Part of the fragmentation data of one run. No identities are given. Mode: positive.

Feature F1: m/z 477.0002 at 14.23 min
dominant (above 70% of base peak): [460.0923]
major (30-70%): [459.2071	461.0616]
minor (10-30%): [462.0074]
trace (below 10%): [199.9258	218.9673	309.3772	310.3568	313.2680	357.3858	391.7172	414.0273	417.2441	418.8954]

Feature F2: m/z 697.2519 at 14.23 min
dominant (above 70% of base peak): [639.2252]
major (30-70%): [612.7318	634.1637	637.1514	638.0352]
minor (10-30%): [580.9865	609.0498	611.7448	635.1637	640.3188	641.3965	661.4233	679.3692	680.4202]

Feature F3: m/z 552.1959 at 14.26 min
dominant (above 70% of base peak): [355.0695]
major (30-70%): [223.0638	281.0511]
minor (10-30%): [221.0836	285.0116	299.0605	341.0166	359.0297]
trace (below 10%): [107.0788	150.1168	270.3171	354.8236	384.8653	454.9810]

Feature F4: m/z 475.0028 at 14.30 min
dominant (above 70% of base peak): [458.9716]
major (30-70%): [460.0030]
minor (10-30%): [361.4166	457.4588]
trace (below 10%): [127.0172	303.1039	327.0379	357.4398	415.4280	416.8386	433.3247	438.6927	443.4099	466.7163]

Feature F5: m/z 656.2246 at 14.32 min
dominant (above 70% of base peak): [355.0698]
minor (10-30%): [223.0629	266.9984	281.0512	285.0094	299.0604	341.0175]
trace (below 10%): [149.0441	221.0855	251.0952	359.0267	371.1021	400.9877	474.9780]

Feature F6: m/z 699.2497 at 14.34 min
dominant (above 70% of base peak): [681.3818]
major (30-70%): [614.7486	638.8878	639.9459	641.8070]
minor (10-30%): [295.1670	429.3821	466.5116	581.2029	611.2462	613.4672	636.5888	643.3869	657.3887]

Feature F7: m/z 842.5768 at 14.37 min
dominant (above 70% of base peak): [824.6299	825.5909]
major (30-70%): [507.5176	589.2836	757.6577	762.2946	782.8099	785.3024	786.3564]
minor (10-30%): [654.4649	726.5024	756.8818	779.2330	806.5449]

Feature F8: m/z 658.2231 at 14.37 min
dominant (above 70% of base peak): [594.9787]
minor (10-30%): [373.1101	447.1134]
trace (below 10%): [223.1260	355.1093	356.1886	357.0477	371.1282	372.1709	446.1826	579.0721	593.3906	623.2357]

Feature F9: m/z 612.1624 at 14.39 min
dominant (above 70% of base peak): [223.0638	281.0509	355.0697]
major (30-70%): [149.0454	299.0616]
minor (10-30%): [147.0649	225.0444	400.9851]
trace (below 10%): [221.0832	285.0081	297.0847	418.9924	422.4852	458.9499]

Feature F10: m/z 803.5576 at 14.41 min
dominant (above 70% of base peak): [219.1459	220.1473	786.3624]
minor (10-30%): [221.1569	730.4850]
trace (below 10%): [203.1434	204.1713	561.3975	562.3130	729.5470	784.6174]

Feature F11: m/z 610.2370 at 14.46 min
dominant (above 70% of base peak): [281.0510]
major (30-70%): [223.0632	299.0616	355.0703	415.0364]
minor (10-30%): [147.0661	149.0451	221.0842	326.9656	341.0172	359.0292]
trace (below 10%): [225.0411	266.9976	344.9767]

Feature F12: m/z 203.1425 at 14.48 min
dominant (above 70% of base peak): [193.0603]
major (30-70%): [175.1186]
minor (10-30%): [143.1193	194.1239]
trace (below 10%): [109.1501	145.1613	157.1410	159.1876	162.0113	173.1944	176.0005	179.0065	188.1367	194.8813]

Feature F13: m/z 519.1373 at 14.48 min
dominant (above 70% of base peak): [281.0510]
major (30-70%): [149.0447	299.0616]
minor (10-30%): [147.0655	221.0838	326.9656	341.0175	344.9764	415.0361]
trace (below 10%): [167.0542	223.0631	225.0434	334.6505	359.0306]

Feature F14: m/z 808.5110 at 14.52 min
dominant (above 70% of base peak): [808.5139]
minor (10-30%): [370.1735	371.1765]
trace (below 10%): [152.0067	219.1742	220.1775	241.1561	242.1595	372.1795	588.3411	589.3444	590.3470]

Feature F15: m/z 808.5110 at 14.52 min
dominant (above 70% of base peak): [589.3397	590.3101]
major (30-70%): [370.1605	371.1450	588.3532]
minor (10-30%): [372.1473]
trace (below 10%): [241.1292	242.1182]

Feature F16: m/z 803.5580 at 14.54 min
dominant (above 70% of base peak): [219.1544	220.1565	786.3920]
minor (10-30%): [221.1174	730.4794]
trace (below 10%): [203.1861	204.1105	505.1978	561.2534	562.3563	728.9727	729.8326	784.7487]

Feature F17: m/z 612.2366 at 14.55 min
dominant (above 70% of base peak): [521.0872]
major (30-70%): [595.1620]
minor (10-30%): [520.1804	594.3936]
trace (below 10%): [281.0961	297.1173	299.0382	357.0664	371.0510	372.2178	373.0705	505.2495	562.8594	579.3019]

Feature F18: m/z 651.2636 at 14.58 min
dominant (above 70% of base peak): [595.3261	633.0270	633.6444]
major (30-70%): [351.1500	510.7668	565.7789	589.7421	591.1075	607.4337]
minor (10-30%): [309.3173	533.2745	561.8786	614.7533	615.5620]

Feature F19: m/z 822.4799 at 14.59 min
dominant (above 70% of base peak): [604.2969]
minor (10-30%): [386.2103	518.3816	766.5297]
trace (below 10%): [300.1018	343.0923	535.2248	548.4151	605.0591	738.1604	765.3073	786.8059	794.5420	803.8002]

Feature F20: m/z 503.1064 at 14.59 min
dominant (above 70% of base peak): [149.0447	281.0508]
major (30-70%): [147.0655	299.0615	326.9659	415.0364]
minor (10-30%): [221.0841	341.0172	344.9761]
trace (below 10%): [167.0553	239.0957	324.9863	359.0285]

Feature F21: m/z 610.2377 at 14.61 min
dominant (above 70% of base peak): [281.0511]
major (30-70%): [149.0448	299.0620	355.0699	415.0368]
minor (10-30%): [147.0663	223.0627	265.7199	266.9984	341.0162	477.7456]
trace (below 10%): [141.8576	376.2610	474.4247]

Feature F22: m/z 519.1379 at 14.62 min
dominant (above 70% of base peak): [281.0511]
major (30-70%): [149.0446	299.0627]
minor (10-30%): [147.0658	206.1103	326.9658	341.0168	344.9781	415.0382]
trace (below 10%): [154.9988	203.1353	221.0841	416.1776	459.4576]

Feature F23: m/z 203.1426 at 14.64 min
dominant (above 70% of base peak): [193.0516]
major (30-70%): [133.0816	142.9907	161.1907]
minor (10-30%): [143.9611	145.1839	185.1620	188.1632]
trace (below 10%): [95.0866	138.9192	147.1182	194.0056	200.1331]

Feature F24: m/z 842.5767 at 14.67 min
dominant (above 70% of base peak): [702.9694	744.3737	771.4658	784.0156	815.0184	819.4606]
major (30-70%): [297.0891	319.3489	421.1880	729.0098	824.6292	825.6848]
minor (10-30%): [485.0356	742.2549]

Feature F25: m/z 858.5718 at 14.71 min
dominant (above 70% of base peak): [640.3762	773.2603]
major (30-70%): [422.2095	774.2432	781.7657	798.4794	800.2475	814.8970	822.5438	840.5950	841.5626]
minor (10-30%): [760.0389	801.4684	802.3740]

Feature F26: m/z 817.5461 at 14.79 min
dominant (above 70% of base peak): [219.1229]
major (30-70%): [744.2903]
minor (10-30%): [632.3190	688.2684]
trace (below 10%): [179.0253	203.1261	235.0729	520.2934	576.1809	732.3109	742.7499	772.6358	799.5784	800.6326]

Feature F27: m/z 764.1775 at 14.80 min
dominant (above 70% of base peak): [536.9670]
major (30-70%): [149.0453]
minor (10-30%): [147.0652	160.8165	183.8219	183.9690	221.0875	232.1418	460.2077	535.9697]

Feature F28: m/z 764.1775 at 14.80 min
dominant (above 70% of base peak): [746.9872]
minor (10-30%): [657.1503	729.2216]
trace (below 10%): [713.1448	728.4607	745.4288	747.7132]

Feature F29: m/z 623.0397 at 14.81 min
dominant (above 70% of base peak): [534.9695]
minor (10-30%): [147.0655	149.0447	400.9849]
trace (below 10%): [221.0842	281.0508	460.9515]

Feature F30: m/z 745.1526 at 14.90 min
dominant (above 70% of base peak): [655.0211	726.9893]
major (30-70%): [623.0142	711.0235]
minor (10-30%): [697.0327]
trace (below 10%): [534.9583	564.9723	608.8801	639.0321	654.0936	659.5862	685.3284	728.3678	729.1329]

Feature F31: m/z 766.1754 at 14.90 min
dominant (above 70% of base peak): [538.9639]
major (30-70%): [103.0515	107.0540	109.8636	121.8801	149.0436	149.9427	151.9708	308.7997	373.4178	537.9536	597.2069	625.4399	689.0655]

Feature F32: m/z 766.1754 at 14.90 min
dominant (above 70% of base peak): [749.2046]
minor (10-30%): [659.2072	731.2059	748.5029]
trace (below 10%): [627.0982	657.0869	681.5667	715.1492	730.3090	747.3365]

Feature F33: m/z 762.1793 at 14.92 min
dominant (above 70% of base peak): [534.9697]
major (30-70%): [149.0447	400.9843	460.9514]
minor (10-30%): [147.0655	221.0840	281.0508	355.0696	415.0366	475.0037]
trace (below 10%): [299.0607	418.9939	489.0539	549.0229]

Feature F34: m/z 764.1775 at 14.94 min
dominant (above 70% of base peak): [746.9924]
major (30-70%): [729.0952]
minor (10-30%): [657.0484]
trace (below 10%): [505.0530	581.1324	713.1479	745.3983	747.7596]

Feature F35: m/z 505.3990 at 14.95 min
dominant (above 70% of base peak): [488.2174	497.0634]
major (30-70%): [487.2875	489.0500]
minor (10-30%): [283.0653	407.3247	417.1414	418.9781	419.8141	420.8434	445.1475	446.0923	447.1812	468.9860]

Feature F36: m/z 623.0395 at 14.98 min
dominant (above 70% of base peak): [534.9698]
minor (10-30%): [147.0656	149.0448	400.9845]
trace (below 10%): [221.0842	281.0520	341.0179	418.9962	434.1563	460.9492	545.2825	623.0426]

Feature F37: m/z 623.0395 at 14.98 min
dominant (above 70% of base peak): [534.9109]
minor (10-30%): [400.9469]
trace (below 10%): [221.1422	460.9864	535.7964	537.9700	563.2236	566.1555	567.2286	605.4506	614.9064]

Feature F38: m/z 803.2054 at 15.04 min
dominant (above 70% of base peak): [718.1458	743.1635	785.0459	786.1522]
major (30-70%): [357.1560	585.3425	711.4816	744.8613	767.5679]
minor (10-30%): [658.4754	686.8773	700.6846	717.4086	745.5793]

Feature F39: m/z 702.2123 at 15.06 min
dominant (above 70% of base peak): [355.0698]
major (30-70%): [223.0635	281.0508	341.0173	359.0283	445.0837]
minor (10-30%): [149.0446	266.9987	285.0093	299.0613	371.0653	415.0366	460.9509	519.1013]

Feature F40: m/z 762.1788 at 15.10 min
dominant (above 70% of base peak): [400.9843]
major (30-70%): [149.0447	281.0510	355.0700	475.0029]
minor (10-30%): [147.0655	221.0843	223.0634	299.0617	415.0366	418.9946	460.9523	489.0553	534.9692]

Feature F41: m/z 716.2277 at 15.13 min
dominant (above 70% of base peak): [355.0698]
major (30-70%): [237.0791	341.0174]
minor (10-30%): [149.0447	223.0635	266.9987	281.0509	285.0093	299.0617	359.0283	429.0880]
trace (below 10%): [221.0845	225.0428	371.1010]

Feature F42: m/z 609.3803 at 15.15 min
dominant (above 70% of base peak): [475.3148]
major (30-70%): [419.2761	553.3133	591.7803]
minor (10-30%): [283.1929	363.2649	549.2046	550.9780	551.6757	592.6151]
trace (below 10%): [209.9812	417.3373	550.0110	573.0757]

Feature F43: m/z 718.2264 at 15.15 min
dominant (above 70% of base peak): [237.0790	355.0697	357.0674]
major (30-70%): [281.0508	341.0173	343.0151	356.0702]
minor (10-30%): [238.0796	239.0759	266.9986	285.0093	342.0178	359.0282	361.0258]

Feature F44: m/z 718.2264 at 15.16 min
dominant (above 70% of base peak): [669.0661]
major (30-70%): [431.0660	683.2177]
minor (10-30%): [371.0837	373.0817	429.1091	430.0912	445.0892	446.1683	447.0975	653.1408]
trace (below 10%): [355.1423	357.1425	372.1058]

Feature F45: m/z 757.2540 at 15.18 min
dominant (above 70% of base peak): [671.9396	698.4517	699.2695	721.9869	739.6603]
major (30-70%): [369.2859	505.3716	635.3218	639.3525	673.3984	712.9460	713.8215	731.9747	733.0447]

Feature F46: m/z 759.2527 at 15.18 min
dominant (above 70% of base peak): [674.3253	715.4416	740.6422	742.2444]
major (30-70%): [503.0155	593.0534	627.3901	660.8747	672.5241	675.1661	699.7302	701.1924	702.5491]
minor (10-30%): [720.0472]

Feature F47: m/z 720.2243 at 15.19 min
dominant (above 70% of base peak): [671.0178]
major (30-70%): [431.0933	685.1013]
minor (10-30%): [373.0724	430.1995	432.0892	433.0779	447.0903	449.0910]
trace (below 10%): [357.0663	358.0691	375.0696	448.1240	655.1832]

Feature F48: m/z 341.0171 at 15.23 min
dominant (above 70% of base peak): [324.9303]
major (30-70%): [325.9363]
minor (10-30%): [323.2870	327.0255]
trace (below 10%): [73.0414	139.1071	281.3044	305.2819]

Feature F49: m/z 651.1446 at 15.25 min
dominant (above 70% of base peak): [221.0842]
major (30-70%): [147.0656	149.0447	341.0172	400.9849	475.0030]
minor (10-30%): [207.0325	225.0428	239.0949	281.0507	285.0096	355.0700	359.0290	418.9950]

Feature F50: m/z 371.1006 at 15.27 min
dominant (above 70% of base peak): [266.9988	285.0095	355.0699]
minor (10-30%): [281.0512]
trace (below 10%): [149.0445	268.9782	299.0618	339.0387]

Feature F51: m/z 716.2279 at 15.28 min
dominant (above 70% of base peak): [355.0699]
major (30-70%): [237.0792	341.0176]
minor (10-30%): [149.0447	223.0635	266.9988	281.0509	285.0099	299.0622	359.0283	429.0876]
trace (below 10%): [221.0838	225.0429	371.1006]

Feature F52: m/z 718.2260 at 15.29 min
dominant (above 70% of base peak): [237.0791	355.0695	357.0674]
major (30-70%): [341.0174	343.0157	356.0700]
minor (10-30%): [238.0802	239.0766	281.0518	283.0480	285.0095	342.0182	359.0283	361.0251]

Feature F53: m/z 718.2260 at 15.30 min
dominant (above 70% of base peak): [669.0389]
major (30-70%): [431.0579	683.1995]
minor (10-30%): [373.0805	429.0595	430.0786	447.0856]
trace (below 10%): [355.0536	357.1020	371.1176	372.2275	445.1414	446.1516	653.2209]

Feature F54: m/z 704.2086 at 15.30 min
dominant (above 70% of base peak): [355.0697]
major (30-70%): [223.0634	281.0508	341.0174]
minor (10-30%): [266.9987	285.0093	299.0613	359.0282]
trace (below 10%): [149.0447	207.0321	225.0437	297.0820	371.1010	429.0876]

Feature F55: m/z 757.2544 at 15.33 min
dominant (above 70% of base peak): [672.2818	699.1069]
major (30-70%): [301.0474	311.3345	365.1082	505.3529	607.5179	611.5239	650.3696	671.3698	682.0096	709.1787	719.5230	725.6708]

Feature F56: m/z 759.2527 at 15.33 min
dominant (above 70% of base peak): [281.0870	674.0569	741.5735]
major (30-70%): [429.2744	451.2316	537.1052	622.9128	674.9492	682.6021	700.0779	701.9384	721.5812	722.4549	736.5712]

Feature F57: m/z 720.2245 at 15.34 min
dominant (above 70% of base peak): [671.1132]
major (30-70%): [685.3163]
minor (10-30%): [357.1674	373.1629	431.1090	432.0465	433.2054	447.1053	449.1503	655.0682]
trace (below 10%): [430.1071	445.1935	448.1664	669.3046]

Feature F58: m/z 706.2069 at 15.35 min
dominant (above 70% of base peak): [355.0700	357.0676]
major (30-70%): [223.0636	281.0510	356.0703]
minor (10-30%): [225.0570	266.9988	283.0482	285.0092	287.0063	299.0612	341.0170	342.0179	343.0152]

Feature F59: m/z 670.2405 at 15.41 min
dominant (above 70% of base peak): [355.0698]
minor (10-30%): [221.0841	266.9988	281.0506	285.0092	341.0164]
trace (below 10%): [147.0658	149.0449	223.0630	225.0437	299.0623	359.0297	400.9852	429.0867]

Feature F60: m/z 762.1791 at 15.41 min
dominant (above 70% of base peak): [534.9697]
major (30-70%): [149.0448]
minor (10-30%): [147.0656	221.0842	400.9846	460.9514]
trace (below 10%): [167.0552	225.0432	239.0950	281.0507	299.0612	418.9958	549.0226]

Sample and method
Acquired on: LTQ Velos ETD
Run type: pooled QC
Method: lipidomics LC-MS/MS positive mode
Project: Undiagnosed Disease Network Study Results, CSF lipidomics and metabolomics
